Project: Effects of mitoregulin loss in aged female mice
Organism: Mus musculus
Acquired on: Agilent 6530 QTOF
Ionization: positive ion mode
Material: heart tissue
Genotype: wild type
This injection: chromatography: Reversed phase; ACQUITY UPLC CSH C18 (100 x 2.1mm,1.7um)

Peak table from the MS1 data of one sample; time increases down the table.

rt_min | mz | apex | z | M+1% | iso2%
5.71 | 850.559 | 5.5e3 | 1 | 56 | -
5.71 | 496.472 | 5.3e3 | 1 | 37 | -
5.71 | 776.231 | 3.1e3 | 1 | 72 | 62
5.71 | 540.406 | 2.8e3 | - | - | -
5.73 | 211.192 | 2.2e3 | - | - | -
5.74 | 1006.766 | 1.5e4 | 1 | 64 | 22
5.74 | 336.263 | 4.0e3 | 3 | 60 | -
5.75 | 608.465 | 3.5e3 | 1 | 48 | -
5.75 | 810.520 | 1.9e3 | - | - | -
5.75 | 119.089 | 1.9e3 | - | - | -
5.75 | 665.141 | 1.8e3 | 1 | 44 | -
5.76 | 778.539 | 2.8e3 | 1 | 58 | -
5.76 | 712.503 | 2.6e3 | 1 | 43 | 22
5.77 | 822.561 | 3.9e3 | - | - | -
5.78 | 888.519 | 2.2e4 | 1 | 59 | 18
5.78 | 958.595 | 9.2e3 | 1 | 65 | 27
5.78 | 838.560 | 5.2e3 | 1 | 54 | 20
5.78 | 972.612 | 4.7e3 | 1 | 68 | 28
5.78 | 413.812 | 1.8e3 | - | - | -
5.80 | 726.531 | 9.8e3 | 1 | 52 | 20
5.80 | 413.303 | 6.2e3 | - | - | -
5.80 | 653.443 | 4.6e3 | 1 | 47 | -
5.81 | 675.426 | 3.5e3 | 1 | 47 | 21
5.81 | 691.401 | 2.2e3 | 1 | 51 | -
5.82 | 469.329 | 3.0e3 | - | - | -
5.82 | 242.284 | 2.1e3 | - | - | -
5.84 | 378.373 | 2.8e3 | 1 | 33 | -
5.84 | 656.509 | 2.4e3 | 1 | 40 | -
5.84 | 893.476 | 2.1e3 | - | - | -
5.87 | 675.544 | 7.7e3 | 1 | 41 | 12
5.87 | 849.609 | 1.9e3 | - | - | -
5.88 | 786.508 | 1.8e4 | 1 | 53 | -
5.88 | 916.539 | 3.4e3 | 1 | 63 | 30
5.88 | 816.551 | 2.8e3 | 1 | 62 | -
5.88 | 808.497 | 2.8e3 | - | - | -
5.88 | 796.555 | 2.2e3 | 1 | 59 | -
5.88 | 968.538 | 2.1e3 | 1 | 59 | -
5.88 | 808.571 | 2.1e3 | - | - | -
5.88 | 680.471 | 1.7e3 | - | - | -
5.89 | 752.549 | 9.4e3 | 1 | 47 | -
5.89 | 724.515 | 5.3e3 | 1 | 54 | -
5.89 | 894.596 | 4.6e3 | 1 | 61 | 18
5.89 | 701.438 | 3.8e3 | 1 | 50 | -
5.89 | 717.419 | 2.6e3 | - | - | -
5.89 | 679.459 | 2.3e3 | - | - | -
5.89 | 1050.444 | 2.1e3 | 1 | 60 | -
5.89 | 634.448 | 1.9e3 | 1 | 44 | -
5.89 | 738.524 | 1.8e3 | 1 | 54 | -
5.90 | 422.399 | 2.2e4 | 1 | 29 | 5
5.90 | 826.538 | 6.5e3 | 1 | 67 | -
5.90 | 850.579 | 6.1e3 | 1 | 53 | -
5.93 | 623.465 | 2.9e3 | 2 | 68 | -
5.93 | 790.544 | 2.4e3 | 1 | 80 | -
5.94 | 800.520 | 1.4e4 | 1 | 50 | -
5.94 | 447.349 | 3.8e3 | 1 | 32 | -
5.94 | 869.613 | 2.1e3 | - | - | -
5.94 | 852.571 | 1.9e3 | - | - | -
5.94 | 435.321 | 1.6e3 | - | - | -
5.95 | 449.395 | 1.2e4 | 1 | 32 | -
5.95 | 762.539 | 1.9e3 | - | - | -
5.96 | 990.665 | 2.8e3 | 1 | 70 | -
5.96 | 995.625 | 1.7e3 | 1 | 71 | -
5.97 | 679.707 | 5.1e3 | 1 | 53 | -
5.97 | 413.267 | 2.2e3 | - | - | -
5.97 | 678.505 | 2.1e3 | - | - | -
5.99 | 705.723 | 1.3e4 | 1 | 50 | 15
6.00 | 731.738 | 8.6e3 | 1 | 59 | 15
6.00 | 429.372 | 4.3e3 | 1 | 41 | -
6.00 | 388.354 | 2.2e3 | - | - | -
6.02 | 344.228 | 3.5e3 | - | - | -
6.02 | 767.551 | 3.0e3 | - | - | -
6.02 | 813.560 | 2.3e3 | - | - | -
6.02 | 724.543 | 2.1e3 | - | - | -
6.03 | 802.535 | 5.8e3 | - | - | -
6.03 | 590.435 | 2.1e3 | 1 | 33 | -
6.03 | 679.453 | 2.1e3 | - | - | -
6.03 | 486.431 | 1.8e3 | - | - | -
6.04 | 464.446 | 2.8e3 | 1 | 39 | -
6.04 | 526.363 | 1.8e3 | - | - | -
6.06 | 836.528 | 9.2e3 | 1 | 56 | -
6.06 | 814.573 | 9.1e3 | 1 | 55 | -
6.06 | 723.551 | 3.9e3 | - | - | -
6.06 | 1371.999 | 3.3e3 | 1 | 86 | 49
6.06 | 791.556 | 1.8e3 | - | - | -
6.06 | 773.544 | 1.7e3 | - | - | -
6.07 | 870.595 | 2.8e3 | 1 | 53 | -
6.07 | 851.560 | 2.7e3 | - | - | -
6.07 | 358.367 | 1.8e3 | - | - | -
6.08 | 842.515 | 6.1e3 | 1 | 55 | -
6.08 | 894.530 | 4.7e3 | 1 | 54 | -
6.08 | 892.532 | 2.7e3 | 1 | 68 | -
6.08 | 911.514 | 2.7e3 | - | - | -
6.08 | 976.432 | 2.7e3 | 1 | 59 | -
6.08 | 852.047 | 2.1e3 | - | - | -
6.08 | 444.404 | 1.7e3 | - | - | -
6.09 | 816.557 | 1.2e4 | 1 | 49 | 27
6.09 | 808.558 | 2.9e3 | 1 | 69 | 110
6.09 | 589.925 | 2.1e3 | - | - | -
6.09 | 240.152 | 1.8e3 | - | - | -
6.09 | 884.504 | 1.8e3 | 1 | 63 | -
6.09 | 196.128 | 1.7e3 | - | - | -
6.10 | 704.524 | 4.0e3 | 1 | 48 | 16
6.10 | 330.336 | 1.8e3 | - | - | -
6.10 | 827.037 | 1.6e3 | 1 | 48 | -
6.10 | 667.490 | 1.6e3 | - | - | -
6.10 | 667.973 | 1.6e3 | - | - | -
6.12 | 645.478 | 1.7e4 | 2 | 83 | -
6.12 | 430.656 | 6.0e3 | 3 | 93 | -
6.13 | 902.567 | 1.1e4 | 1 | 54 | -
6.13 | 886.572 | 5.5e3 | 1 | 62 | -
6.13 | 1289.943 | 3.5e3 | 1 | 92 | 41
6.13 | 540.394 | 1.7e3 | - | - | -
6.14 | 736.493 | 5.0e3 | 1 | 49 | -
6.14 | 283.176 | 4.1e3 | - | - | -
6.14 | 795.639 | 2.2e3 | - | - | -
6.15 | 776.530 | 3.4e3 | 1 | 55 | -
6.16 | 754.540 | 2.2e4 | 1 | 49 | 14
6.16 | 872.578 | 3.9e3 | 1 | 59 | -
6.16 | 1002.446 | 3.8e3 | - | - | -
6.16 | 839.552 | 3.7e3 | 1 | 56 | -
6.16 | 495.891 | 3.2e3 | 2 | 76 | -
6.16 | 904.571 | 3.2e3 | 1 | 46 | -
6.16 | 798.561 | 2.0e3 | 1 | 57 | 75
6.16 | 912.519 | 1.8e3 | - | - | -
6.18 | 920.537 | 9.8e3 | 1 | 61 | 21
6.18 | 850.592 | 5.4e3 | 1 | 51 | -
6.18 | 937.527 | 4.7e3 | 1 | 65 | -
6.18 | 910.513 | 2.5e3 | - | - | -
6.18 | 819.563 | 1.7e3 | - | - | -
6.19 | 853.054 | 1.4e4 | - | - | -
6.19 | 844.564 | 3.8e3 | 2 | 80 | -
6.19 | 846.597 | 3.2e3 | 1 | 53 | 34
6.20 | 1267.333 | 9.0e3 | 2 | 160 | -
6.20 | 1259.344 | 3.5e3 | 2 | 139 | -
6.20 | 810.571 | 2.2e3 | - | - | -
6.20 | 1301.818 | 2.0e3 | 2 | 109 | -
6.21 | 1682.109 | 2.0e4 | 1 | 135 | 75
6.21 | 1682.614 | 7.7e3 | 1 | 92 | 30
6.21 | 575.907 | 4.4e3 | 2 | 66 | -
6.21 | 931.687 | 3.4e3 | 1 | 61 | -
6.21 | 542.477 | 2.6e3 | - | - | -
6.22 | 427.378 | 1.5e4 | 1 | 32 | -
6.22 | 841.562 | 9.7e3 | 2 | 96 | -
6.22 | 836.576 | 7.9e3 | 1 | 45 | 26
6.22 | 770.513 | 6.5e3 | 1 | 48 | -
6.22 | 1671.112 | 6.4e3 | 2 | 188 | -
6.22 | 444.405 | 3.7e3 | 1 | 30 | -
6.22 | 1663.626 | 2.8e3 | 1 | 60 | -
6.22 | 514.482 | 2.4e3 | - | - | -
6.22 | 1150.803 | 1.8e3 | 1 | 65 | -
6.23 | 1256.340 | 6.8e3 | 2 | 162 | -
6.23 | 1248.353 | 2.9e3 | 2 | 151 | -
6.23 | 1687.103 | 2.2e3 | 2 | 122 | -
6.25 | 1592.065 | 1.5e4 | 1 | 102 | 55
6.25 | 1610.110 | 4.8e3 | 1 | 108 | 66
6.25 | 1642.082 | 3.4e3 | 1 | 102 | -
6.25 | 1614.054 | 2.9e3 | 1 | 92 | 59
6.25 | 885.551 | 1.9e3 | - | - | -
6.26 | 1634.110 | 6.6e3 | 1 | 105 | 69
6.26 | 1560.094 | 3.2e3 | 1 | 95 | 49
6.27 | 784.498 | 4.2e3 | 1 | 47 | -
6.27 | 738.641 | 2.0e3 | - | - | -
6.27 | 917.673 | 1.9e3 | - | - | -
6.28 | 1511.032 | 2.2e3 | 1 | 95 | 50
6.28 | 845.569 | 2.2e3 | - | - | -
6.28 | 950.530 | 2.1e3 | 1 | 59 | -
6.29 | 868.526 | 1.8e4 | 1 | 55 | 54
6.29 | 698.499 | 1.2e4 | 1 | 43 | 12
6.29 | 768.570 | 4.4e3 | 1 | 52 | -
6.29 | 721.587 | 3.4e3 | 1 | 44 | 35
6.29 | 464.445 | 1.9e3 | 1 | 37 | -
6.31 | 826.540 | 7.5e3 | 1 | 57 | -
6.31 | 1671.019 | 6.6e3 | - | - | -
6.31 | 937.528 | 5.3e3 | 1 | 57 | 21
6.31 | 838.550 | 4.5e3 | 1 | 84 | -
6.31 | 711.541 | 3.5e3 | - | - | -
6.31 | 752.526 | 2.8e3 | 1 | 49 | -
6.31 | 910.512 | 2.8e3 | 1 | 67 | 70
6.31 | 922.546 | 2.0e3 | - | - | -
6.32 | 707.383 | 6.5e3 | 1 | 62 | 28
6.32 | 1622.106 | 2.8e3 | 1 | 106 | 69
6.32 | 938.528 | 2.7e3 | 1 | 41 | -
6.33 | 940.574 | 7.6e3 | 1 | 68 | -
6.33 | 886.518 | 4.0e3 | 1 | 88 | 55
6.33 | 1002.445 | 3.9e3 | 1 | 59 | 22
6.33 | 954.592 | 2.8e3 | 1 | 75 | 56
6.33 | 872.517 | 2.2e3 | - | - | -
6.34 | 914.544 | 1.0e4 | 1 | 66 | 35
6.34 | 863.454 | 4.1e3 | - | - | -
6.34 | 864.445 | 2.6e3 | 1 | 49 | -
6.35 | 645.478 | 1.9e4 | 2 | 78 | -
6.35 | 1106.781 | 9.4e3 | 1 | 67 | 28
6.35 | 430.654 | 5.7e3 | 3 | 87 | -
6.35 | 899.517 | 2.2e3 | 1 | 82 | 47
6.36 | 786.543 | 3.8e3 | 1 | 51 | -
6.36 | 1289.943 | 3.5e3 | 1 | 81 | 40
6.36 | 121.051 | 1.8e3 | - | - | -
6.38 | 906.600 | 6.4e3 | 1 | 65 | -
6.38 | 779.542 | 6.3e3 | - | - | -
6.38 | 840.576 | 5.0e3 | - | - | -
